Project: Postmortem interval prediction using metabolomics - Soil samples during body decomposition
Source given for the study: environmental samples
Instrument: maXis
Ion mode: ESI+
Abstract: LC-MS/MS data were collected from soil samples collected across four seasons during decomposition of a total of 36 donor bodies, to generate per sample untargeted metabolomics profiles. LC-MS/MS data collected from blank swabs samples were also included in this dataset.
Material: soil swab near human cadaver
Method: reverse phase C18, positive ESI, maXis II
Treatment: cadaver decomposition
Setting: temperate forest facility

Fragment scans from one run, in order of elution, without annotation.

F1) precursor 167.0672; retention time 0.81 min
88.109|5;
125.981|8;
161.987|8;
167.069|100

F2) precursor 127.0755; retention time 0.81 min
83.050|30;
84.962|19;
99.080|100;
109.068|18

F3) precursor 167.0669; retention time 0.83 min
97.062|11;
151.007|9;
162.012|11;
167.069|100

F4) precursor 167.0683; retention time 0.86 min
84.963|6;
105.035|4;
125.992|10;
143.022|9;
149.077|7;
162.000|7;
167.067|100

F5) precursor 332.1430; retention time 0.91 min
105.032|12;
140.044|5;
149.020|5;
149.061|100;
150.068|10;
152.020|7;
157.059|6;
176.016|6;
196.073|5;
205.072|7;
231.023|5;
265.006|7;
314.169|4;
315.122|11

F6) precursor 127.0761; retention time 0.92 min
99.079|27;
101.007|19;
105.002|13;
127.077|100

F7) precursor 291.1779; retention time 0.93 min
149.061|7;
151.011|8;
157.082|100;
157.120|2;
157.912|3;
158.088|22;
203.021|6;
227.027|7

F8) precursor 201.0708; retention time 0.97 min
100.078|13;
105.032|14;
147.956|5;
179.000|14;
201.070|100

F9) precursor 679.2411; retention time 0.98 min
337.102|46;
338.059|3;
338.101|6;
340.107|3;
365.135|100;
366.135|17;
391.996|2;
423.186|3;
441.269|2;
543.016|2

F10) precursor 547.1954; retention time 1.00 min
233.024|4;
233.083|20;
238.994|4;
246.997|4;
298.891|4;
327.184|3;
335.171|4;
337.019|9;
337.106|100;
338.104|24;
339.106|4;
342.921|4;
407.045|5;
410.972|3

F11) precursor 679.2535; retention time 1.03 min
203.063|2;
251.046|2;
337.058|9;
337.102|61;
338.102|9;
339.122|2;
363.158|2;
363.194|3;
364.932|3;
365.136|100;
366.084|4;
366.142|29;
367.132|5;
397.050|2

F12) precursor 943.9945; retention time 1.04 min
233.075|8;
237.075|7;
338.116|8;
362.317|9;
362.997|10;
368.919|14;
427.094|11;
442.481|9;
453.911|8;
461.119|9;
680.965|11;
839.568|7;
901.894|10;
943.995|100

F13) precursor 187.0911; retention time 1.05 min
105.935|17;
141.091|13;
149.126|10;
169.091|13;
187.095|100

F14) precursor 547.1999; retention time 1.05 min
163.075|2;
233.077|10;
234.068|3;
260.963|4;
283.032|3;
299.935|3;
325.090|3;
337.009|5;
337.103|100;
338.103|19;
342.974|2;
357.113|2;
483.955|3;
487.091|3

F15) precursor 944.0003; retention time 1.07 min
291.080|5;
337.080|11;
408.998|4;
545.964|3;
566.958|9;
584.977|5;
591.040|6;
633.309|6;
641.126|5;
775.176|4;
783.514|4;
944.002|100

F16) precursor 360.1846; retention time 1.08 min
105.025|17;
106.041|11;
148.937|11;
153.102|11;
163.031|11;
163.077|100;
164.060|10;
164.083|11;
209.124|14;
225.120|16;
311.838|11;
332.215|15;
339.227|15;
341.070|11

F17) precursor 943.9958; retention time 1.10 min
194.823|10;
247.048|13;
261.109|9;
372.858|8;
377.873|11;
410.066|8;
480.421|8;
511.898|8;
541.076|9;
726.523|12;
784.629|9;
791.938|7;
924.137|10;
943.990|100

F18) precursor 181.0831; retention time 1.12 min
97.065|84;
123.026|70;
159.970|100;
175.013|60

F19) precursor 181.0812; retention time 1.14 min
106.940|16;
123.093|9;
157.975|22;
181.082|100

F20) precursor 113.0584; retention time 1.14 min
95.048|15;
113.060|100

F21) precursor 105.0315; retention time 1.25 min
104.093|21;
105.032|100

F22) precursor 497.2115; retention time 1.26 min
157.087|9;
183.094|4;
205.063|4;
261.101|6;
262.100|4;
336.979|4;
337.017|7;
337.105|100;
338.110|25;
339.086|7;
358.171|4;
365.133|17;
365.199|4;
382.811|4

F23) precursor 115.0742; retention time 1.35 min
97.064|17;
115.077|100

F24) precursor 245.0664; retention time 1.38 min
93.065|38;
113.064|9;
181.041|19;
193.105|15;
199.055|38;
200.071|47;
217.055|15;
217.082|49;
218.086|36;
234.965|43;
235.091|100

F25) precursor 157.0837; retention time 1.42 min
144.967|11;
157.081|100

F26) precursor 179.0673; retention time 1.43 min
105.033|30;
179.070|100

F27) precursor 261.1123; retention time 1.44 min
86.098|90;
125.103|56;
132.100|28;
149.056|54;
176.990|73;
215.145|82;
241.011|100;
242.129|59;
246.187|72

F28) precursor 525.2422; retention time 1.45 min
179.009|13;
183.098|13;
244.103|13;
269.037|7;
273.253|7;
288.807|6;
297.036|6;
308.298|6;
310.064|6;
337.098|31;
365.048|9;
365.136|100;
366.135|27;
371.197|7

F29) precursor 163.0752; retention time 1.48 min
105.033|18;
163.077|100

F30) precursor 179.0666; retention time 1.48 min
178.083|4;
179.042|11;
179.072|100

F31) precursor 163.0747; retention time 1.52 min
105.030|30;
163.075|100

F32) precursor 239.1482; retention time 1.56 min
89.061|34;
109.109|5;
109.123|6;
117.096|10;
133.065|14;
133.088|15;
134.095|17;
151.006|12;
163.073|75;
164.086|10;
177.113|54;
214.992|14;
220.952|14;
239.149|100

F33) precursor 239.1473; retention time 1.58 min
89.049|59;
105.033|67;
109.098|26;
123.035|35;
133.088|100;
163.075|51;
164.051|25;
177.067|20;
177.106|42;
234.060|33

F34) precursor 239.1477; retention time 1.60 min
89.062|12;
110.111|11;
113.134|7;
133.079|33;
136.969|14;
139.074|8;
163.072|65;
164.072|8;
177.112|11;
195.113|11;
195.132|12;
214.941|15;
233.023|10;
239.148|100

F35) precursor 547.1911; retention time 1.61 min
164.089|4;
233.082|13;
245.053|3;
247.056|6;
307.143|3;
336.996|6;
337.104|100;
338.048|4;
338.106|11;
339.111|6;
407.011|3;
407.043|4;
427.114|3;
433.079|5

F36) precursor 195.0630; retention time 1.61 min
171.938|16;
179.071|4;
195.062|100

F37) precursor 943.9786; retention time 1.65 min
204.997|67;
337.110|80;
378.935|83;
445.246|67;
471.866|42;
480.162|80;
506.938|71;
523.030|62;
531.235|58;
633.102|100;
677.992|70;
682.660|39;
696.108|77;
762.120|48

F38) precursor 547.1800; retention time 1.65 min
163.079|3;
233.074|28;
267.049|4;
285.845|4;
328.021|3;
337.001|7;
337.103|100;
337.190|3;
338.106|17;
356.096|3;
365.145|7;
390.978|3;
449.943|3;
489.155|5

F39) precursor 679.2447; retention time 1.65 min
110.977|3;
265.102|2;
337.036|5;
337.103|50;
338.102|15;
339.095|5;
365.079|9;
365.133|100;
366.045|2;
366.133|33;
367.097|2;
454.980|3;
505.183|2;
521.006|3

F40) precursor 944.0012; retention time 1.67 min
264.064|17;
269.916|17;
276.884|14;
383.064|21;
397.083|19;
445.219|14;
557.264|17;
573.009|22;
591.454|18;
769.984|12;
802.206|11;
816.124|11;
902.040|18;
943.997|100

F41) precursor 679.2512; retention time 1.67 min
337.102|48;
337.184|2;
338.078|3;
338.113|11;
339.084|2;
339.109|3;
365.003|3;
365.137|100;
366.130|16;
367.124|2;
367.148|5;
368.306|2

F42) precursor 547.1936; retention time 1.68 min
233.048|6;
233.076|13;
234.057|3;
337.008|4;
337.047|8;
337.104|100;
338.051|5;
338.105|11;
339.094|5;
345.094|3;
352.935|4;
355.276|3;
407.033|5;
545.176|4

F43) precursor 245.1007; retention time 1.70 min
88.115|15;
139.078|30;
161.101|28;
167.101|12;
223.064|16;
245.097|100

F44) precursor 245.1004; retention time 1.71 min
209.114|14;
209.142|14;
210.052|22;
215.071|12;
217.035|13;
221.991|5;
235.065|13;
245.100|100

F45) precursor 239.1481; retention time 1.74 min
89.051|6;
89.064|8;
90.066|3;
105.035|4;
107.082|4;
123.044|4;
133.086|35;
134.083|5;
163.075|22;
177.116|8;
178.101|3;
195.122|3;
221.162|4;
239.149|100

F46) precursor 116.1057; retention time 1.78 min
100.962|13;
116.106|100

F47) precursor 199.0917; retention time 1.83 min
85.028|11;
91.051|7;
95.046|8;
105.031|5;
158.960|8;
181.013|7;
181.085|5;
199.088|100

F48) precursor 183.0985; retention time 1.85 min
97.971|9;
105.036|13;
109.103|9;
121.057|9;
125.054|19;
127.081|8;
133.030|22;
141.942|8;
159.968|30;
163.018|18;
165.060|8;
165.096|23;
167.035|9;
183.099|100

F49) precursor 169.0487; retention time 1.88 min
109.016|14;
109.059|6;
123.108|17;
141.050|14;
169.052|100

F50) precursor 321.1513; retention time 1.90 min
139.111|7;
149.047|8;
215.024|3;
226.091|6;
275.081|6;
277.086|4;
303.069|2;
303.138|46;
305.142|3;
313.117|4;
319.026|5;
319.225|9;
319.261|5;
321.154|100

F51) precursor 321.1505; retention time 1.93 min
180.100|10;
229.132|9;
234.161|8;
261.026|10;
275.115|10;
302.321|15;
303.064|8;
303.100|18;
303.139|100;
304.135|26;
319.056|16;
319.163|9;
319.189|10;
319.230|31

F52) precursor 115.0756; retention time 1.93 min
99.642|7;
115.077|100

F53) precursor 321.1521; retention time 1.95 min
105.028|11;
141.096|14;
163.024|10;
171.140|10;
207.159|12;
257.071|9;
261.104|14;
262.057|12;
273.053|14;
303.142|100;
304.129|15;
304.147|15;
319.120|39;
319.219|9

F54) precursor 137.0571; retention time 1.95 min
102.850|3;
137.057|100

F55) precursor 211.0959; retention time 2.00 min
95.070|11;
105.014|9;
105.027|17;
106.041|14;
138.029|12;
143.994|4;
148.989|9;
149.010|8;
149.061|100;
150.026|11;
150.061|31;
160.968|6

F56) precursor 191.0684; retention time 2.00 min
106.083|9;
130.026|15;
137.046|3;
191.070|100

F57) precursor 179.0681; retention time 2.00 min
99.001|5;
137.063|14;
138.100|12;
139.046|9;
155.074|8;
179.068|100

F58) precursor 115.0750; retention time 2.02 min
97.069|10;
115.076|100

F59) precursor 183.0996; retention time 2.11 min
93.060|10;
97.969|6;
97.994|6;
106.076|6;
113.965|17;
123.073|7;
125.022|9;
125.052|11;
131.971|10;
155.084|8;
159.917|10;
159.973|13;
165.081|14;
183.097|100

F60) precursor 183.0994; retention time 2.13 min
93.069|5;
93.089|3;
99.045|9;
106.072|5;
119.087|5;
123.085|3;
131.976|5;
153.056|10;
154.092|5;
159.915|6;
159.970|25;
164.077|5;
165.096|14;
183.098|100

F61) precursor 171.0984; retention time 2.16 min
153.099|8;
171.100|100

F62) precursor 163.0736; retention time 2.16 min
105.034|51;
120.084|5;
140.031|7;
163.070|100

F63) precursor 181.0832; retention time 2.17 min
97.969|5;
99.049|10;
135.085|12;
139.074|9;
141.928|11;
177.982|11;
179.066|9;
181.082|100

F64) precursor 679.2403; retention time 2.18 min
337.101|58;
338.074|2;
338.111|6;
365.135|100;
366.139|16;
367.103|2;
367.138|3

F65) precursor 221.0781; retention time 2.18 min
107.891|2;
197.008|5;
221.075|100

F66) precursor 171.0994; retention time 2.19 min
84.959|6;
107.088|13;
142.053|11;
149.996|3;
150.022|7;
152.075|4;
153.090|9;
171.099|100

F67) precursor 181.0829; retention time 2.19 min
99.041|10;
99.080|11;
107.086|16;
111.074|7;
117.071|8;
125.055|8;
137.068|7;
159.973|11;
163.055|7;
163.079|10;
177.985|8;
181.086|100

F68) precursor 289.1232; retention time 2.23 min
105.033|6;
139.069|11;
163.081|8;
169.046|6;
185.780|5;
221.072|5;
233.068|7;
239.051|6;
249.093|8;
260.096|6;
261.070|10;
270.145|10;
271.157|6;
289.126|100

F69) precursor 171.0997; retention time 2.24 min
91.051|10;
95.037|11;
125.063|11;
142.058|7;
152.116|14;
171.098|100

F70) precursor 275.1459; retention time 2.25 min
160.973|7;
161.066|8;
227.020|5;
239.137|12;
240.206|4;
251.026|4;
256.144|4;
261.065|5;
273.155|6;
275.144|100

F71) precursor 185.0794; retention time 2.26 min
123.070|38;
139.114|62;
153.058|97;
163.933|65;
167.121|68;
170.058|100;
171.057|83

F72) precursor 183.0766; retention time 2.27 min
99.049|27;
127.039|23;
141.937|9;
142.097|31;
159.966|33;
165.093|59;
183.080|100

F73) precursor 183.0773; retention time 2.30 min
95.087|37;
119.084|37;
124.966|43;
131.976|31;
159.944|43;
159.969|69;
161.037|100;
161.063|79;
164.060|45;
165.060|51;
176.975|45;
177.957|45

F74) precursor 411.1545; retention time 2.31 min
247.102|9;
251.109|8;
259.091|9;
285.071|8;
297.042|9;
321.207|7;
365.142|34;
366.136|19;
391.165|21;
391.197|23;
392.205|13;
394.217|9;
409.210|100;
411.156|11

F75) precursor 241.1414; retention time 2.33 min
95.039|14;
137.133|11;
172.131|17;
179.102|11;
181.077|13;
197.019|12;
201.032|4;
205.089|14;
207.139|13;
241.139|100

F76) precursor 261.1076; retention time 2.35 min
81.074|60;
131.091|59;
189.043|11;
207.087|36;
207.134|100;
228.115|35;
237.058|71;
242.141|20;
243.125|52;
245.129|41

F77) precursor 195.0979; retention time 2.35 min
112.045|61;
177.165|45;
179.077|52;
179.108|31;
179.135|100

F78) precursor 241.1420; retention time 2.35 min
97.106|11;
105.028|11;
106.025|7;
151.037|11;
164.076|15;
181.048|9;
187.112|12;
206.129|10;
207.142|9;
223.090|9;
223.121|11;
225.105|7;
225.152|13;
241.140|100

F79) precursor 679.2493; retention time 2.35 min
337.103|55;
338.103|8;
339.108|2;
365.135|100;
366.139|19;
367.138|2

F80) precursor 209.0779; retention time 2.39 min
96.093|3;
99.043|3;
103.072|2;
105.027|2;
106.044|2;
139.928|2;
143.997|2;
147.080|3;
149.036|2;
149.065|14;
153.086|2;
177.021|2;
193.145|1;
209.076|100

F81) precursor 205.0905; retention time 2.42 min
105.018|6;
125.092|6;
139.054|7;
155.015|5;
159.068|5;
159.102|6;
161.046|7;
161.064|13;
181.017|7;
181.039|7;
183.074|26;
186.993|4;
189.048|5;
205.091|100

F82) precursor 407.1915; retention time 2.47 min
128.038|3;
160.991|5;
190.110|3;
199.091|5;
218.072|6;
233.073|9;
273.048|3;
291.082|4;
332.322|3;
339.187|4;
349.183|14;
357.229|4;
389.090|5;
407.187|100

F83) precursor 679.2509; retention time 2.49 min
243.104|2;
337.047|6;
337.102|43;
338.107|10;
365.137|100;
366.093|7;
366.136|26;
367.149|2

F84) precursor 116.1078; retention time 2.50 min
115.080|12;
116.060|17;
116.108|100

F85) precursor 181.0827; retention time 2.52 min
95.085|5;
109.091|10;
113.964|8;
121.104|8;
154.092|7;
157.977|15;
158.958|5;
159.971|5;
159.991|2;
163.113|9;
171.065|5;
181.084|100

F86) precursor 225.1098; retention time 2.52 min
105.039|12;
109.057|18;
137.092|20;
143.105|16;
147.074|12;
151.108|14;
161.131|15;
163.079|11;
165.100|15;
207.090|14;
207.109|16;
207.163|15;
208.120|18;
225.110|100

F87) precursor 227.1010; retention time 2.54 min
93.072|23;
109.058|22;
122.104|24;
123.067|26;
161.054|22;
161.070|24;
183.078|42;
187.029|22;
189.048|21;
205.084|33;
207.046|34;
208.143|21;
211.089|26;
227.100|100

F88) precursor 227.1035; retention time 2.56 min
106.124|14;
128.111|13;
161.067|17;
164.943|11;
183.080|13;
189.041|27;
193.116|13;
195.054|11;
202.902|10;
207.057|50;
209.112|14;
211.098|11;
225.060|15;
227.106|100

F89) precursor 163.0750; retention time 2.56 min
105.030|24;
163.077|100

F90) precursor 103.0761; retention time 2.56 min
85.067|10;
103.074|100

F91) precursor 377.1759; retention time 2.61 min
105.022|4;
105.039|5;
121.090|4;
149.058|10;
181.044|4;
223.088|3;
233.086|5;
235.086|3;
249.064|4;
279.026|3;
331.172|4;
349.174|4;
375.251|4;
377.177|100
